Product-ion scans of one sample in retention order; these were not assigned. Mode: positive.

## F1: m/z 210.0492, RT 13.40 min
95.0850	32
95.0979	19
118.9972	147
192.1107	77
210.0480	999

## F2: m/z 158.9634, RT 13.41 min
46.9875	439
58.0674	54
90.9769	999
132.0796	234
140.0484	216
140.0813	21

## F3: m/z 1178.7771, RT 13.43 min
226.9498	230
362.9242	160
430.9074	150
566.8846	164
634.8787	297
702.8617	262
770.8493	799
838.8408	584
906.8231	999
940.8170	109
974.8075	685
1008.8032	256
1042.7939	735
1043.3057	168
1076.7996	154
1110.7896	386
1144.7643	107
1178.7751	131

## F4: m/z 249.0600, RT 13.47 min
117.9867	136
118.9955	392
120.0026	80
249.0610	999

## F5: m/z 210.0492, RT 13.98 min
118.9932	245
119.0158	22
210.0489	999

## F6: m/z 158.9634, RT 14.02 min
90.9760	999
91.0125	32
99.0371	226
115.0532	380
117.0573	315
118.0651	107
130.0663	819
130.1041	43
132.0806	477
142.0642	364

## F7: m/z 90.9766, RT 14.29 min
46.9876	130
63.0238	231
65.0385	999

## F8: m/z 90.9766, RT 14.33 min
41.0386	125
46.9868	71
63.0226	182
65.0391	999

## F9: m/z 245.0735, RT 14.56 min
57.0345	390
60.0335	410
60.0650	19
99.0536	125
111.0845	34
143.0294	315
155.1014	179
158.0798	213
245.0712	999

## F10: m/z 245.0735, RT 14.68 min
70.0656	84
139.0892	133
143.0338	263
143.0767	14
162.1274	67
245.0718	999

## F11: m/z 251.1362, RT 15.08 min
80.9736	317
98.9827	708
99.0208	33
123.0389	307
123.0761	447
125.0591	147
135.0762	62
196.9652	287
251.1380	999

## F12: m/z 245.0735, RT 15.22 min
122.0743	69
125.0304	126
143.0393	183
245.0707	999

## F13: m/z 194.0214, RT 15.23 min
71.0593	37
79.0524	59
135.0439	999
135.0845	66
148.1053	405
194.0188	72

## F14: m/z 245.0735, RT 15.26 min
71.0482	183
120.0821	35
125.0330	163
169.0588	230
169.0893	11
245.0734	999

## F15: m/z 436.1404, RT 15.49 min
104.1066	157
133.0845	52
160.0333	999
161.0320	37
162.0495	309
195.1347	38
297.0755	376
299.0970	316
300.0981	46
436.1361	147

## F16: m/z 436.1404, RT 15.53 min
57.0689	26
83.0855	30
99.0425	34
104.1046	51
160.0337	999
161.0355	77
162.0496	221
207.1752	54
230.0744	45
238.9896	25
297.0792	169
299.0536	34
299.0923	80
300.0995	65
391.2905	43
401.3339	30
436.1426	127

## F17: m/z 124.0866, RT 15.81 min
42.0348	776
66.0330	76
68.0569	77
70.0647	206
80.0496	45
83.0604	999
96.0652	69
97.1172	34
107.0612	63
124.0832	843

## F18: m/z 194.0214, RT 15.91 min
58.0658	246
77.0378	321
107.0499	164
118.0735	252
118.0977	28
135.0436	999
136.0816	140
177.0651	76
194.0229	574

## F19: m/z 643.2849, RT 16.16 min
162.0501	101
184.0687	106
201.0421	36
265.0060	140
283.0186	129
318.0332	66
365.2430	43
369.0231	47
393.9219	37
401.2601	36
436.1403	49
438.1542	46
448.0967	38
463.2181	284
530.0460	50
575.9355	75
608.8123	88
643.2838	999

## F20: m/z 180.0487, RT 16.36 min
45.0341	999
122.0974	761
124.0746	257
135.0918	611
146.0965	770

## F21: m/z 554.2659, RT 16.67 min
113.0544	22
156.9895	37
184.0710	66
184.0960	105
185.0942	37
257.0837	30
343.2815	54
349.0869	32
403.9352	33
415.2365	33
430.1742	44
493.4334	22
495.1410	24
508.2566	22
516.0091	23
537.2786	6
550.7575	5
554.2661	999

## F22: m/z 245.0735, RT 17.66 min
82.0641	251
90.0815	391
92.0547	36
109.0383	69
110.0218	152
113.1048	42
132.0963	160
143.1396	100
175.0838	280
245.0737	999

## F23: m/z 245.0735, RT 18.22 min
45.0448	196
58.0635	104
60.0829	39
126.1233	128
133.0649	179
143.0237	136
157.8048	29
173.1038	184
199.1385	22
200.0769	46
227.0764	87
245.0721	999

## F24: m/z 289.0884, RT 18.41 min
106.0869	139
107.0902	74
110.0588	107
152.8228	22
153.9926	56
189.0138	80
200.1238	84
212.0562	14
216.9771	105
228.1021	243
228.1576	15
231.0810	490
271.1277	171
289.0870	999

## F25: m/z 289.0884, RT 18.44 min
57.0318	136
57.0713	410
90.0827	67
97.0619	180
121.0653	142
127.0409	283
127.0649	43
127.0874	10
197.0723	136
211.2184	125
216.9808	322
217.0286	9
253.1970	135
271.2812	93
289.0913	999

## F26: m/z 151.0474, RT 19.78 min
81.0695	999
92.0479	606
93.0441	123
95.0794	223
104.0595	47
109.0718	46
109.0980	336
110.0294	222
133.0730	415

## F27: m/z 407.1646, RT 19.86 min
45.0451	439
70.0647	194
98.0591	277
111.0028	89
111.0805	104
151.0460	999
162.0221	66
167.1143	205
195.1056	65
208.0953	185
213.1232	219
249.1565	52
261.1210	130
261.8403	20
306.0827	164
310.1751	368
390.2372	43
401.2828	46

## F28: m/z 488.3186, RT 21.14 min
45.0450	46
86.0969	70
97.0753	29
104.1096	31
123.0401	44
158.0890	15
173.1273	63
175.1171	174
175.1625	7
184.0719	59
331.8813	13
349.0442	16
386.1218	7
391.3475	46
446.2910	50
485.5710	8
488.3191	999

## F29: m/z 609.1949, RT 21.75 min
130.0505	156
147.0762	999
148.0786	57
355.0686	30
463.1240	353

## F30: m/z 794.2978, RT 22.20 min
104.1075	153
221.0164	32
280.0907	291
304.8604	19
361.2076	27
537.1929	887
538.1949	80
794.2975	999

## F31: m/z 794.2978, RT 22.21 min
86.0963	26
104.1078	117
221.0166	32
272.1256	19
280.0909	298
361.2066	55
537.1943	859
538.1956	118
794.2968	999

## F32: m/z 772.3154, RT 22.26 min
104.1069	35
258.1098	258
259.1088	26
361.2106	30
515.2126	999
516.2143	132

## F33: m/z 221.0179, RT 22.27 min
103.9783	269
132.0993	58
146.9813	316
221.0176	999

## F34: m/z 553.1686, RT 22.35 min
86.0958	46
104.1070	159
184.0695	25
236.9915	120
296.0646	999
297.0680	95
553.1674	30

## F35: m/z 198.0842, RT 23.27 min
100.1144	360
107.0841	518
137.0640	97
152.0804	26
153.0606	999
156.0671	156

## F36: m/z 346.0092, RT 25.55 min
67.0563	144
71.0858	100
95.0601	182
112.0996	999
113.1056	246
168.0338	137
170.0609	117
186.0102	229
186.0442	210
197.0337	157
199.0138	507
200.9693	129
212.0238	237
215.0479	96
241.0234	96
243.0028	99
258.0303	839
302.0168	202

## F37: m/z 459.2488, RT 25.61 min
45.0452	999
59.0585	34
80.0245	95
119.0842	153
147.1149	24
165.0745	50
169.0874	21
183.0597	32
210.1865	29
214.1394	69
253.0828	101
329.1560	23

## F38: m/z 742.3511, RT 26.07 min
45.0464	200
102.0554	100
166.0589	44
184.0732	67
234.1220	135
251.1446	78
301.2192	67
316.1254	122
403.1535	39
481.1792	96
492.2035	175
643.9904	102
653.3041	61
680.9753	154
724.2959	41
724.6249	46
724.9789	44
742.3532	999

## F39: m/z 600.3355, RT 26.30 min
124.0814	109
133.0836	270
171.1137	92
198.1782	87
227.1036	127
258.1465	67
327.1958	153
342.2396	96
353.2538	41
415.2525	203
416.2593	96
454.2231	66
457.9043	60
502.2241	48
502.9646	46
583.4427	136
584.3115	45
600.3308	999

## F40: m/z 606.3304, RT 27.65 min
110.0701	64
138.0667	32
159.0928	37
166.0603	215
175.1188	55
223.1545	121
234.1231	117
251.1488	579
252.1507	110
437.2261	69
438.2233	30
549.7821	242
550.2924	119
550.7764	33
550.7994	25
559.3550	24
597.3224	29
606.3309	999

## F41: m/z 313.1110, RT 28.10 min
45.0452	37
70.0641	25
91.0539	103
109.0386	26
124.0590	31
129.0635	26
140.1032	17
149.0236	18
157.1333	26
158.0939	37
179.0790	20
196.0695	23
209.1012	71
211.1193	16
254.1387	19
255.1061	157
269.1180	27
313.1098	999

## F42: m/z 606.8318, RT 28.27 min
86.0961	66
110.0710	224
166.0610	317
167.0641	53
175.1179	50
223.1542	139
234.1229	296
251.1492	781
252.1514	85
437.2282	122
438.2300	41
549.7868	337
550.2903	162
550.7920	66
559.3549	26
566.2741	44
597.8235	26
606.8298	999

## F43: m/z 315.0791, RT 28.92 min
45.0454	177
45.0672	17
86.1064	186
136.1134	14
138.0527	62
157.1093	59
163.0697	77
166.8835	72
181.0928	178
182.0420	419
183.0485	21
211.1220	98
239.0657	54
257.0677	92
257.1052	25
258.0501	19
315.0831	999

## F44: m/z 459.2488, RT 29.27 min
45.0449	999
97.0637	116
104.1078	100
119.0848	74
127.0398	69
133.0590	32
135.0774	92
137.1282	69
147.0620	67
182.1221	88
281.1320	53
312.1039	85
361.0258	191
362.0099	98
367.8016	73
368.8005	32
442.7924	98
459.2541	102

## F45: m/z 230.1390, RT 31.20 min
83.0591	98
84.9580	77
107.0608	18
124.0856	233
131.0502	64
148.0835	194
167.1125	18
172.0894	6
173.1252	131
215.9869	191
216.0588	8
216.2214	20
230.1377	999

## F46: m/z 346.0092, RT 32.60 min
112.0999	999
113.1072	309
125.0574	128
143.9958	143
186.0096	179
187.0509	101
197.0339	196
198.0080	137
200.9705	230
212.0220	398
215.0480	115
230.0552	172
243.0040	131
258.0311	415
258.8972	187
259.0361	260
302.0169	194
303.0278	261

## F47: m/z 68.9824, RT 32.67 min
42.0341	999
43.0377	45
64.0438	22

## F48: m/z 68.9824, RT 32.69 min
41.0384	159
42.0338	999
42.0556	30

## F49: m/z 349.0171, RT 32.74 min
157.0258	48
169.0253	57
171.0399	204
187.0007	141
189.0181	53
189.9642	145
200.0068	79
201.0153	69
215.0320	999
216.0310	36
233.0059	88
233.0406	117
243.0283	36
246.0133	67
259.0226	226
261.0371	241
305.0280	498
349.0147	244

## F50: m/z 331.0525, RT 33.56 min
56.9650	213
98.9831	160
106.0881	159
209.0238	227
243.0633	149
251.0305	253
313.2451	42
331.0529	999

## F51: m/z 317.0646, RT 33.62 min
137.1057	48
140.0739	79
160.0583	35
169.0664	121
170.0309	106
182.0396	73
183.0401	35
184.0476	72
201.0851	65
212.0576	50
212.9052	48
213.0455	555
243.0487	58
255.0593	123
259.0793	56
271.0496	999
299.0468	377
300.0493	43

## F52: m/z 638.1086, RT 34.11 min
160.0584	24
214.0511	34
293.0954	310
294.0989	41
346.0191	999
347.0176	137

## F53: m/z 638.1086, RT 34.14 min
160.0592	108
193.0904	32
293.0974	553
294.1010	27
346.0191	999
347.0189	259

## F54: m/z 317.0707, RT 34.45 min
123.9434	70
131.0810	80
169.0512	190
183.0436	97
184.0464	84
213.0430	432
227.0667	88
243.0486	80
243.1992	105
255.0839	176
257.0394	338
257.0691	152
259.0768	527
271.0496	999
272.0433	291
289.0602	138
299.0440	586
299.2772	220

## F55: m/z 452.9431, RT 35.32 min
90.0604	84
99.0800	72
151.0958	110
177.1104	132
209.0705	125
222.9077	52
235.0571	30
239.1484	101
318.8851	52
324.9259	84
337.9121	80
366.9029	82
366.9407	394
378.9466	49
384.9593	74
406.4065	220
438.2361	53
452.9442	999

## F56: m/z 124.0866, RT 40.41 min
42.0352	565
42.0601	24
66.0336	295
67.0178	347
69.0429	201
81.0279	28
83.0609	605
106.0663	68
107.0600	457
107.0980	34
124.0848	999

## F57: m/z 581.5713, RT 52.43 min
45.0457	291
97.1004	148
109.1008	140
166.0932	27
281.2903	226
282.2749	64
283.2781	57
298.2755	57
299.3035	134
420.3915	52
520.5143	29
535.8680	50
537.5334	999
537.6218	106
538.0336	30
538.4651	51
538.5366	234
564.5884	51

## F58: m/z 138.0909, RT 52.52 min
41.0389	114
44.0497	13
68.0490	60
77.0372	67
93.0560	192
95.0734	33
96.0815	142
108.0457	69
109.0909	39
120.0803	245
121.0875	441
138.0894	999

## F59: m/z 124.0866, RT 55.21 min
42.0349	373
43.0182	19
53.0366	27
56.0501	38
66.0324	13
79.0541	75
83.0609	284
96.0558	14
96.0809	28
106.0652	104
107.0604	32
124.0853	999

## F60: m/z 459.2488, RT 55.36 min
45.0447	999
46.0461	38
87.0230	33
95.0468	46
119.0848	132
121.0501	60
123.0779	81
135.0766	53
155.1041	32
195.1149	27
211.1271	70
269.1378	40
347.1720	117
355.1590	38
355.4280	29
415.2124	33
424.3100	46
442.2107	35

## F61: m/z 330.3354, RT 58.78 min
95.0844	53
98.9819	98
100.1104	73
108.0444	171
109.0997	29
140.1047	58
149.1299	18
153.0531	14
192.0568	29
225.1562	17
256.1288	60
286.1304	17
303.2323	56
303.2688	12
304.1957	16
310.8183	38
312.3227	76
330.3337	999

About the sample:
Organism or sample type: Homo sapiens
Acquired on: 6545 Q-TOF LC/MS
Dataset: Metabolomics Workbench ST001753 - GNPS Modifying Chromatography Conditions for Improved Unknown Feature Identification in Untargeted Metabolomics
